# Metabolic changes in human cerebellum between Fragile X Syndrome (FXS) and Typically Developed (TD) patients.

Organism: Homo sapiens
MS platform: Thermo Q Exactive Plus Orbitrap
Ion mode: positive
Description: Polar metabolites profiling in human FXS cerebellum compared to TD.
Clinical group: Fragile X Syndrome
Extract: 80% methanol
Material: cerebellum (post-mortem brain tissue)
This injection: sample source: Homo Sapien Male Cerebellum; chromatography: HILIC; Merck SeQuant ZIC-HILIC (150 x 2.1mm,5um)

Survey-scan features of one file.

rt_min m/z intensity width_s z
14.51 138.055 2.0e4 12 -
14.51 747.467 1.8e4 10 -
14.51 128.082 1.6e4 12 -
14.53 249.929 3.3e4 131 -
14.53 140.082 2.7e4 16 -
14.53 97.065 2.5e4 73 -
14.53 212.033 2.3e4 9 -
14.53 196.126 2.1e4 13 -
14.53 249.893 2.1e4 45 -
14.53 194.154 2.0e4 15 -
14.56 258.206 2.3e4 20 -
14.56 127.075 2.2e4 6 -
14.56 251.070 2.1e4 10 -
14.56 123.080 2.1e4 10 -
14.58 143.011 2.2e4 17 -
14.58 166.123 2.1e4 6 -
14.58 300.217 2.0e4 23 -
14.61 214.981 3.3e4 128 -
14.61 164.107 2.4e4 77 -
14.61 107.086 2.1e4 15 -
14.63 236.868 3.3e4 78 -
14.63 198.962 2.9e4 68 -
14.63 536.165 2.1e4 12 -
14.63 444.332 2.0e4 20 -
14.63 308.279 1.8e4 13 -
14.63 185.128 1.6e4 12 -
14.65 316.285 2.4e4 32 -
14.65 229.236 2.2e4 7 -
14.65 150.991 2.2e4 32 -
14.68 278.898 4.0e4 212 -
14.68 89.073 3.6e4 105 -
14.68 211.169 2.8e4 90 -
14.68 247.897 2.5e4 74 -
14.68 269.248 2.2e4 12 -
14.68 136.087 1.9e4 7 -
14.68 141.066 1.8e4 10 -
14.70 212.105 5.1e4 7 -
14.70 290.269 2.4e4 30 -
14.70 144.066 2.3e4 16 -
14.73 307.948 3.0e4 106 -
14.73 254.898 2.7e4 20 -
14.73 325.143 2.5e4 28 -
14.73 239.106 2.4e4 35 -
14.73 282.929 1.8e4 16 -
14.75 131.082 2.3e4 80 -
14.75 183.186 1.9e4 12 -
14.78 248.931 5.5e4 203 -
14.78 114.055 2.7e4 174 -
14.78 302.196 2.4e4 15 -
14.80 182.190 2.7e4 38 -
14.80 248.895 2.3e4 23 -
14.80 166.065 2.0e4 12 -
14.80 198.112 2.0e4 15 -
14.82 216.159 3.0e4 35 -
14.82 183.149 2.6e4 20 -
14.82 209.154 2.5e4 45 -
14.85 256.263 2.6e4 44 -
14.85 160.108 2.4e4 29 -
14.85 225.185 1.8e4 15 -
14.87 219.174 2.9e4 61 -
14.87 184.133 2.0e4 31 -
14.90 114.092 2.9e5 418 -
14.90 353.207 3.2e4 65 -
14.90 294.227 2.6e4 44 -
14.90 304.175 2.5e4 7 -
14.90 188.107 2.3e4 17 -
14.90 159.157 2.2e4 7 -
14.92 134.081 5.5e4 54 -
14.92 224.881 2.5e4 36 -
14.92 333.169 2.4e4 29 -
14.92 212.109 2.2e4 9 -
14.92 143.118 2.1e4 23 -
14.92 136.076 1.9e4 10 -
14.94 140.082 3.0e4 52 -
14.94 753.516 2.2e4 19 -
14.94 246.170 1.9e4 20 -
14.97 157.097 3.2e4 45 -
14.97 182.009 2.7e4 44 -
14.97 199.170 2.5e4 62 -
14.97 128.082 2.2e4 10 -
14.97 444.331 2.1e4 23 -
14.99 195.088 3.1e4 70 -
14.99 307.949 2.2e4 19 -
14.99 365.105 1.9e4 15 -
15.02 212.105 5.7e4 25 -
15.02 124.041 4.2e4 10 -
15.02 190.050 2.4e4 90 -
15.02 130.050 2.0e4 13 -
15.02 147.085 1.8e4 22 -
15.04 120.102 3.0e4 41 -
15.04 228.989 1.9e4 22 -
15.07 74.100 5.1e4 16 -
15.07 176.092 3.4e4 55 -
15.07 256.175 2.7e4 10 -
15.07 166.123 2.7e4 48 -
15.07 192.138 1.8e4 15 -
15.11 169.086 2.6e4 10 -
15.11 138.055 2.1e4 10 -
15.11 437.345 1.9e4 35 -
15.14 171.100 2.5e4 60 -
15.14 174.149 2.5e4 13 -
15.14 227.164 2.4e4 19 -
15.14 143.118 2.2e4 17 -
15.14 168.946 2.0e4 9 -
15.16 88.079 3.7e4 19 -
15.16 199.133 3.3e4 125 -
15.16 155.957 2.9e4 60 -
15.16 309.041 2.7e4 170 -
15.16 83.050 2.7e4 48 -
15.16 247.897 2.5e4 12 -
15.16 183.186 2.5e4 13 -
15.16 136.087 2.4e4 26 -
15.16 230.139 2.3e4 16 -
15.16 97.065 2.1e4 38 -
15.16 212.033 1.9e4 33 -
15.16 390.348 1.7e4 13 -
15.19 255.232 2.3e4 48 -
15.19 223.096 2.2e4 17 -
15.19 157.086 2.1e4 15 -
15.19 169.097 1.8e4 17 -
15.21 156.955 2.7e4 51 -
15.21 237.944 2.3e4 49 -
15.21 96.064 2.2e4 12 -
15.24 138.091 3.2e4 80 -
15.24 300.906 2.9e4 32 -
15.24 274.274 2.7e4 60 -
15.24 213.112 2.5e4 12 -
15.24 258.206 2.3e4 33 -
15.24 333.169 2.2e4 31 -
15.24 254.898 2.1e4 16 -
15.24 288.195 2.1e4 15 -
15.24 272.222 2.1e4 28 -
15.26 147.076 3.8e4 64 -
15.26 174.113 3.1e4 12 -
15.26 140.996 2.9e4 110 -
15.26 144.066 2.6e4 35 -
15.26 196.126 2.4e4 35 -
15.26 300.217 2.1e4 12 -
15.26 759.222 2.1e4 15 -
15.28 134.081 5.9e4 28 -
15.28 195.138 2.8e4 126 -
15.28 194.154 2.0e4 44 -
15.28 198.149 1.9e4 20 -
15.31 180.138 3.4e4 123 -
15.31 129.139 2.4e4 7 -
15.31 226.180 2.0e4 35 -
15.31 286.958 2.0e4 13 -
15.31 107.086 1.7e4 20 -
15.33 120.066 2.4e4 28 -
15.33 150.991 2.2e4 10 -
15.33 227.164 2.0e4 10 -
15.33 212.110 1.8e4 20 -
15.36 255.195 2.8e4 28 -
15.36 192.138 2.4e4 12 -
15.38 288.196 2.4e4 13 -
15.38 258.170 2.3e4 55 -
15.40 258.939 2.7e4 35 -
15.40 284.961 2.3e4 45 -
15.40 307.949 2.2e4 22 -
15.40 169.122 2.1e4 31 -
15.43 166.046 2.7e4 39 -
15.43 155.047 2.1e4 22 -
15.45 308.007 3.4e4 176 -
15.45 753.518 3.0e4 45 -
15.45 125.082 2.6e4 51 -
15.45 151.087 2.4e4 42 -
15.45 96.064 1.9e4 25 -
15.48 120.972 2.2e4 71 -
15.50 124.041 4.5e4 58 -
15.50 285.200 3.0e4 125 -
15.50 230.139 2.7e4 62 -
15.50 118.069 2.6e4 26 -
15.50 256.175 2.3e4 17 -
15.50 325.143 2.3e4 15 -
15.50 168.946 1.7e4 12 -
15.53 124.087 5.5e4 176 -
15.53 88.079 4.2e4 45 -
15.53 212.082 2.9e4 49 -
15.53 208.133 2.8e4 135 -
15.53 244.227 2.3e4 19 -
15.53 196.876 2.2e4 13 -
15.53 156.984 1.7e4 25 -
15.55 176.092 3.3e4 68 -
15.55 304.175 2.8e4 42 -
15.55 219.174 2.4e4 16 -
15.55 336.311 2.4e4 25 -
15.55 300.906 2.4e4 23 -
15.57 88.073 3.7e4 38 -
15.57 104.082 3.2e4 19 -
15.57 143.118 2.6e4 9 -
15.57 98.985 2.4e4 26 -
15.57 247.897 2.4e4 45 -
15.57 147.113 2.1e4 13 -
15.57 168.138 2.0e4 9 -
15.60 120.089 2.3e4 62 -
15.60 141.051 2.1e4 44 -
15.60 165.102 1.9e4 15 -
15.62 185.129 2.3e4 10 -
15.62 181.060 1.8e4 12 -
15.65 241.216 2.8e4 61 -
